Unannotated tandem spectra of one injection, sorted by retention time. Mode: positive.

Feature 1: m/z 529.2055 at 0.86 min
- over 50%: 473.1459
- 10 to 50%: 409.1740; 529.2078

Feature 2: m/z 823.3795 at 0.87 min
- over 50%: 437.1930
- 10 to 50%: 409.1703; 453.1667; 823.3815
- up to 10%: 407.1816; 408.1861; 438.1956; 439.1975; 454.1709; 455.1694

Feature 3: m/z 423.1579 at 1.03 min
- over 50%: 423.1556
- up to 10%: 60.0826; 85.0291; 86.0332; 110.1056; 133.0648; 293.0385; 294.0372; 350.0967; 363.2531; 370.2871; 387.3282; 405.3317; 406.1615

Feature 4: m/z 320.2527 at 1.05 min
- over 50%: 320.2547
- up to 10%: 80.9480; 98.9742; 119.0850; 137.0948; 185.1266; 200.0545; 204.1478; 242.1929; 256.2625; 257.2705; 258.2657; 260.9548; 302.2469

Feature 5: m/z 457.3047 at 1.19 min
- over 50%: 457.2995
- 10 to 50%: 59.0631; 161.1291; 399.2524
- up to 10%: 119.0839; 133.0999; 135.0790; 156.1355; 157.1389; 337.2012; 341.2878; 403.3456; 422.3375; 439.3538; 440.3439

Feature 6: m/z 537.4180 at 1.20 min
- over 50%: 184.0710; 501.3919; 519.3991
- 10 to 50%: 195.1058; 279.2310; 339.2494; 340.2548; 343.2604; 371.3052; 389.3412; 391.2894; 465.3821; 483.3738; 502.3932; 520.2343; 520.4153
- up to 10%: 291.2322; 345.2815; 393.0832; 413.2953; 466.3788; 484.3823

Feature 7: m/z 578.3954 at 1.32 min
- over 50%: 520.3396
- 10 to 50%: 184.0724; 578.3941
- up to 10%: 451.1644; 502.3280

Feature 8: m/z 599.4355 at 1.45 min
- over 50%: 599.4381
- 10 to 50%: 104.1066
- up to 10%: 184.0725; 273.1762; 415.2541; 483.2437; 489.1254; 518.3314; 525.3281; 538.1868; 539.3106; 542.3240; 581.2282; 581.3532

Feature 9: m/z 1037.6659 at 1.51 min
- over 50%: 1037.6555
- 10 to 50%: 518.3206; 542.3214
- up to 10%: 459.2470; 483.2476; 519.3246; 568.3365; 569.3419; 1034.3044

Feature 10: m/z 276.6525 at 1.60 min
- over 50%: 98.9768; 157.0149; 235.1699; 259.2089
- 10 to 50%: 67.0598
- up to 10%: 81.0720

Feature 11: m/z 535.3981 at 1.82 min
- over 50%: 184.0735; 535.3983
- 10 to 50%: 104.1062; 124.9998; 255.1545; 339.2891; 363.1734; 475.2945; 476.2241; 504.3475; 517.3941
- up to 10%: 105.1088; 166.0632; 251.0462; 307.1082; 314.2751; 327.2809; 328.2898; 377.0967; 419.2362; 475.1881; 476.2761

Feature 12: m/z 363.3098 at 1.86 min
- over 50%: 195.1225; 251.0467; 303.2159; 363.3058
- 10 to 50%: 89.0621; 133.0853; 281.1798; 303.2620; 321.2287
- up to 10%: 95.0519; 149.0179; 177.1110; 233.0337; 242.9812; 345.2842

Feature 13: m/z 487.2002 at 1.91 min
- over 50%: 487.1994
- 10 to 50%: 219.0535
- up to 10%: 280.9918; 325.2090; 353.1239; 426.2684; 428.2803; 434.3661; 443.3160; 443.3260; 443.3510; 444.2801; 469.3976

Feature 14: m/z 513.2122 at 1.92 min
- over 50%: 457.1519
- 10 to 50%: 513.2147

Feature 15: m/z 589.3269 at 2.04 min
- over 50%: 589.3291
- 10 to 50%: 59.0624
- up to 10%: 531.2753; 571.4353; 575.4112; 587.4263

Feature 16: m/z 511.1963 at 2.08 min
- over 50%: 184.0729
- 10 to 50%: 104.1069; 185.0759; 493.3487; 511.1984
- up to 10%: 86.0964; 105.1097; 124.9994; 328.2930; 455.1371

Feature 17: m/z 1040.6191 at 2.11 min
- over 50%: 510.3552
- 10 to 50%: 1040.6276
- up to 10%: 492.3447; 553.2564

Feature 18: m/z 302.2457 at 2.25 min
- over 50%: 302.2447
- up to 10%: 163.0761; 225.2176; 235.2039; 253.2164; 267.1955; 284.2871; 285.2390; 285.2756

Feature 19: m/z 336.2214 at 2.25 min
- over 50%: 295.1949; 313.2038
- 10 to 50%: 331.2173
- up to 10%: 151.0939; 336.2207

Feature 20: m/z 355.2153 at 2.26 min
- over 50%: 295.1950
- 10 to 50%: 313.2052
- up to 10%: 245.2265; 263.2364; 331.2143; 337.2742; 355.2142

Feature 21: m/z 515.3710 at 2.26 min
- over 50%: 515.3704
- 10 to 50%: 247.1665; 265.1775; 273.1817
- up to 10%: 235.1327; 291.1938; 455.1856; 498.4222; 513.7248

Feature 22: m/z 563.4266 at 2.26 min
- over 50%: 563.4287
- 10 to 50%: 504.2576
- up to 10%: 162.9536; 247.1660; 281.1675; 283.1873; 301.2096; 339.2494; 341.2066; 342.3058; 343.2224; 503.2505; 545.4185

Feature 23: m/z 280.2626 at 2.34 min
- over 50%: 149.0223; 150.0256
- 10 to 50%: 206.0876; 263.2356; 280.2628
- up to 10%: 121.0278; 122.0311; 205.0842; 245.2246

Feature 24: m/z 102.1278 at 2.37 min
- over 50%: 60.0468; 102.1290
- 10 to 50%: 60.0829
- up to 10%: 58.0675; 74.0965

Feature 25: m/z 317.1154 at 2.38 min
- over 50%: 256.9609; 317.1143
- 10 to 50%: 98.9790; 274.9784; 299.1380
- up to 10%: 69.0761; 97.1028; 123.1166; 154.9440; 281.2471; 281.2625; 282.2487

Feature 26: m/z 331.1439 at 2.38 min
- over 50%: 220.1233; 235.1469; 331.1445
- 10 to 50%: 205.0995; 223.1450; 236.1178
- up to 10%: 98.9840; 119.0839; 131.0852; 147.0799; 149.0216; 206.1051; 209.1304; 219.1135; 221.0966; 221.1288; 225.0667; 234.1402; 237.1635; 251.1427; 281.1084; 282.2494

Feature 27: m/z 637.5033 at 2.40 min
- over 50%: 637.5025
- up to 10%: 104.1062; 184.0699; 321.2130; 339.2235; 357.1939; 359.2195; 435.3050; 506.3623; 521.2697; 521.2890; 524.3662; 525.1823; 555.2750; 577.2951; 577.3107; 577.4456; 577.4761; 581.2434; 605.3971; 620.4930; 635.4243

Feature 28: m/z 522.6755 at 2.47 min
- over 50%: 184.0722
- 10 to 50%: 104.1077; 339.2880; 403.2141; 500.8091; 501.3782; 504.3437; 504.4117; 505.4265; 506.3577
- up to 10%: 59.0650; 86.0945; 124.9971; 133.0985; 136.9278; 459.2121; 460.2257; 486.4266; 487.4098; 501.2988

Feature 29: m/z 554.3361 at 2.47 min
- over 50%: 554.3345
- 10 to 50%: 104.1061; 262.0810
- up to 10%: 86.0939; 162.9464; 203.0057; 206.0570; 267.2729; 291.2072; 323.2187; 377.0912; 419.1872; 420.1925; 447.2149; 487.2751; 495.2831; 498.3455; 502.7819; 503.2456; 506.2842; 537.4100; 552.4912

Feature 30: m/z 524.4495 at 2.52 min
- over 50%: 184.0730; 506.3619
- 10 to 50%: 104.1075; 341.3056
- up to 10%: 86.0976; 124.9998; 166.0623; 258.1102; 447.2874; 522.6858

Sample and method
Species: Homo sapiens
Study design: Serum lipidomics of patients with secondary progressive multiple sclerosis (SPMS) compared with benign multiple sclerosis (BMS). The aim is to find lipid biomarkers that distinguish SPMS from BMS. Pooled plasma, lipid standards and experiment pool runs serve as controls.
Preparation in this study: Serum lipid extraction.
Method: LC-QTOF positive mode
Clinical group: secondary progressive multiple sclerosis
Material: serum
Project: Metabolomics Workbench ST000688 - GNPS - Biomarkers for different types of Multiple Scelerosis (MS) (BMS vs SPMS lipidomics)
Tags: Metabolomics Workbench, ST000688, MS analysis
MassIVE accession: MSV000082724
